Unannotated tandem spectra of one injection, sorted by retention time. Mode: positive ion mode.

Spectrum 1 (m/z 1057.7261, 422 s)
# over 70%
548.376
# 30 to 70%
104.106, 508.377, 510.363, 549.379
# 10 to 30%
570.352, 184.077, 511.362, 1057.723, 506.356, 518.326, 502.332, 509.370, 532.336

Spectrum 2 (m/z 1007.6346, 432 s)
# over 70%
482.326
# 30 to 70%
341.307
# 10 to 30%
483.331, 464.317
# up to 10%
526.294, 465.319, 342.312, 484.331, 421.276, 522.364

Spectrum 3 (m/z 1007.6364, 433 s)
# over 70%
482.326
# 30 to 70%
341.307
# 10 to 30%
524.373, 483.332, 184.074, 464.316
# up to 10%
342.312, 526.314, 525.378, 522.359, 465.314, 484.331

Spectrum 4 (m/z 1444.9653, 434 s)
# over 70%
482.331
# 10 to 30%
483.343, 963.651, 964.653
# up to 10%
525.370, 482.274, 965.668, 480.338, 548.310, 481.353, 480.366, 524.374, 341.309, 504.315

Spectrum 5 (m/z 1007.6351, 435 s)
# over 70%
482.325, 524.373, 184.075
# 30 to 70%
341.306
# 10 to 30%
464.318, 525.382, 483.333, 526.317, 421.273
# up to 10%
480.348, 342.307, 185.075, 494.371, 216.064

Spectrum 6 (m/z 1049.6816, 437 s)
# over 70%
524.371
# 30 to 70%
526.314, 184.073, 525.372
# 10 to 30%
421.270, 527.313, 341.310, 508.305, 104.105, 342.307, 520.329, 522.357
# up to 10%
509.305, 106.053

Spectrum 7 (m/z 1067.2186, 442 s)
# over 70%
546.357
# 30 to 70%
104.107, 547.356
# 10 to 30%
524.374, 525.372
# up to 10%
546.288, 487.281, 1067.207, 538.397

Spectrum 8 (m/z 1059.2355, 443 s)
# over 70%
524.373
# 30 to 70%
1047.731, 546.359
# 10 to 30%
525.378, 1048.750, 104.107
# up to 10%
1049.762, 547.366, 1050.729

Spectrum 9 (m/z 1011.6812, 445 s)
# over 70%
546.353
# 10 to 30%
547.354, 524.374, 104.107, 487.279
# up to 10%
184.076, 525.378, 548.369, 105.113, 547.295, 548.337

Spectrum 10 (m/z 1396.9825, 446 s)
# over 70%
466.331
# 30 to 70%
467.337
# 10 to 30%
524.374
# up to 10%
468.348, 546.370, 142.029, 525.367, 423.293

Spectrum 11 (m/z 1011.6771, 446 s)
# over 70%
546.360
# 10 to 30%
104.107, 547.356, 524.377, 487.284
# up to 10%
488.283, 525.373, 550.388

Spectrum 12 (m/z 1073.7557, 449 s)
# over 70%
550.392
# 30 to 70%
524.369, 1073.758
# 10 to 30%
551.390, 104.107, 546.357, 525.368, 572.368, 184.071
# up to 10%
573.367, 185.079, 552.401, 551.330, 506.359

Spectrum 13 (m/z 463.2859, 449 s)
# over 70%
294.317
# 30 to 70%
312.329
# 10 to 30%
98.982, 155.011
# up to 10%
337.274, 161.071, 184.073, 134.887, 213.178, 127.018, 151.138, 385.315, 295.320, 351.258

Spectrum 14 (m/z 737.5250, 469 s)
# over 70%
378.270, 379.275
# 30 to 70%
263.236, 377.267, 411.206, 337.275, 245.227, 380.277
# 10 to 30%
409.203, 413.199, 412.210, 264.242
# up to 10%
313.094, 335.173

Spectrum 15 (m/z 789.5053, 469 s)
# over 70%
184.074
# 10 to 30%
377.270, 183.045, 435.221
# up to 10%
393.235, 263.230, 313.275, 80.946, 421.267, 185.076, 438.299, 437.190, 201.057, 337.204

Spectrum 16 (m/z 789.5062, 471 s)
# over 70%
184.074
# 10 to 30%
377.273, 313.269
# up to 10%
185.077, 183.041, 80.947, 86.097, 337.277, 437.203

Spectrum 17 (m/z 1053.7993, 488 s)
# over 70%
725.556
# 30 to 70%
726.561
# 10 to 30%
727.562, 666.491

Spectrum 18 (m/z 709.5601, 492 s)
# over 70%
353.265, 379.282
# 10 to 30%
354.270, 380.286
# up to 10%
377.268, 184.074

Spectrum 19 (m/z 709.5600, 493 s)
# over 70%
353.267, 379.283
# 10 to 30%
354.271, 380.287
# up to 10%
184.071

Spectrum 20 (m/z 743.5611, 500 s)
# over 70%
184.073
# 30 to 70%
743.557, 413.223
# 10 to 30%
339.290, 415.213
# up to 10%
265.257, 157.067, 185.080, 267.081, 245.039, 479.312, 413.157, 231.051, 601.509

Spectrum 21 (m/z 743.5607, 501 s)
# over 70%
184.073
# 30 to 70%
743.556
# 10 to 30%
413.223, 247.245, 741.540
# up to 10%
415.208, 213.040, 185.076, 121.101, 371.266, 384.194, 184.046, 601.536, 144.993

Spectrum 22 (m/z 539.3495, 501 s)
# over 70%
539.350
# 10 to 30%
340.325, 102.089, 123.117
# up to 10%
204.016, 409.282, 93.068, 184.070, 130.999, 339.211, 240.980, 91.052, 410.303, 203.023

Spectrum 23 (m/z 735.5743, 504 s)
# over 70%
379.283
# 30 to 70%
184.074
# 10 to 30%
380.291, 377.267
# up to 10%
405.298, 378.254, 518.377, 249.142, 217.129, 381.289, 379.179

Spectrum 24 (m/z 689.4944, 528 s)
# over 70%
689.496
# 30 to 70%
353.232
# 10 to 30%
184.074, 409.260
# up to 10%
338.291, 354.233, 687.477, 411.264, 410.261, 125.003, 686.504, 687.343, 412.358, 295.266

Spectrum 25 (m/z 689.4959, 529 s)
# over 70%
689.491
# 30 to 70%
184.073, 353.224
# 10 to 30%
409.255
# up to 10%
410.247, 184.044, 121.100, 305.979, 687.487, 327.225, 354.232, 561.351, 104.107, 284.816

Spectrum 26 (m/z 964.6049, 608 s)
# over 70%
964.600
# 10 to 30%
338.279, 337.272
# up to 10%
618.516, 339.279, 600.510, 683.358, 619.518, 264.242, 617.506, 601.502, 340.294, 602.516, 684.358

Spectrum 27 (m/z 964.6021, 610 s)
# over 70%
964.605
# 10 to 30%
337.270, 338.278, 619.517
# up to 10%
339.276, 618.506, 683.358, 145.055, 600.510, 601.505, 123.120, 599.493, 620.528, 262.230

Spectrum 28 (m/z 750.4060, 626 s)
# over 70%
709.376
# 30 to 70%
710.382, 711.372
# up to 10%
712.377, 709.293, 184.075

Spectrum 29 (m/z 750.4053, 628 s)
# over 70%
709.383
# 30 to 70%
711.382, 710.385
# 10 to 30%
712.372
# up to 10%
184.074

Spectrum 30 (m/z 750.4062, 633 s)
# over 70%
709.383
# 30 to 70%
711.379, 710.386
# 10 to 30%
712.383
# up to 10%
711.308

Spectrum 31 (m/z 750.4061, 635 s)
# over 70%
709.382
# 30 to 70%
711.378, 710.383
# 10 to 30%
712.383

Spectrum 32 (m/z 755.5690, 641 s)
# over 70%
711.379, 712.378
# 10 to 30%
313.267, 710.388, 337.273, 713.389
# up to 10%
575.500, 184.068

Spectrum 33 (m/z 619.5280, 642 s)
# over 70%
540.008
# 30 to 70%
415.968, 477.991, 558.015
# 10 to 30%
455.998, 331.949, 559.034, 413.970, 268.921, 189.172, 336.228, 339.283, 111.118, 167.998

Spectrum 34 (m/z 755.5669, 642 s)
# over 70%
711.381, 712.386
# 10 to 30%
713.389, 313.275, 184.075, 337.264
# up to 10%
710.381, 576.506, 303.232, 299.062, 126.027, 417.338, 575.483, 441.282

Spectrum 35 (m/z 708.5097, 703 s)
# over 70%
551.325, 607.389, 495.264
# 30 to 70%
663.452, 608.389, 664.457, 552.329
# 10 to 30%
496.269
# up to 10%
553.330, 639.496, 552.292, 439.200, 665.460, 552.235

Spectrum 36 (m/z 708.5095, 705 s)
# over 70%
551.326, 607.389, 495.263
# 30 to 70%
663.450, 608.391, 552.327
# 10 to 30%
496.268, 664.452, 439.202
# up to 10%
609.389, 665.455, 639.492, 553.332, 497.268

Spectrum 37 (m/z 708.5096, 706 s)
# over 70%
551.326, 607.389, 495.264
# 30 to 70%
663.452, 552.331, 608.390
# 10 to 30%
664.457, 496.267
# up to 10%
553.331, 439.199, 665.457, 609.387, 440.206, 497.271

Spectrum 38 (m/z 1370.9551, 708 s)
# over 70%
708.510
# 30 to 70%
709.506
# 10 to 30%
663.454, 709.447
# up to 10%
664.482, 664.448, 710.540, 709.262, 587.891

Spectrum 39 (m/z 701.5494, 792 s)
# over 70%
184.073
# 10 to 30%
337.273, 185.076
# up to 10%
158.965, 226.946

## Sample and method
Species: Mus musculus
Mass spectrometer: maXis
Preparation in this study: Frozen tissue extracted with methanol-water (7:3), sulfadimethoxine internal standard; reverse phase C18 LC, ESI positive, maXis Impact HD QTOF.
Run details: extract: methanol-water (7:3); health: healthy; treatment: gavage of Glycocholic acid; method: C18 reverse phase, ESI positive, maXis Impact HD; background: antibiotic treated (ampicillin, vancomycin, neomycin, metronidazole); material: stomach
Dataset: Antibiotic Mice All Tissue
Accession: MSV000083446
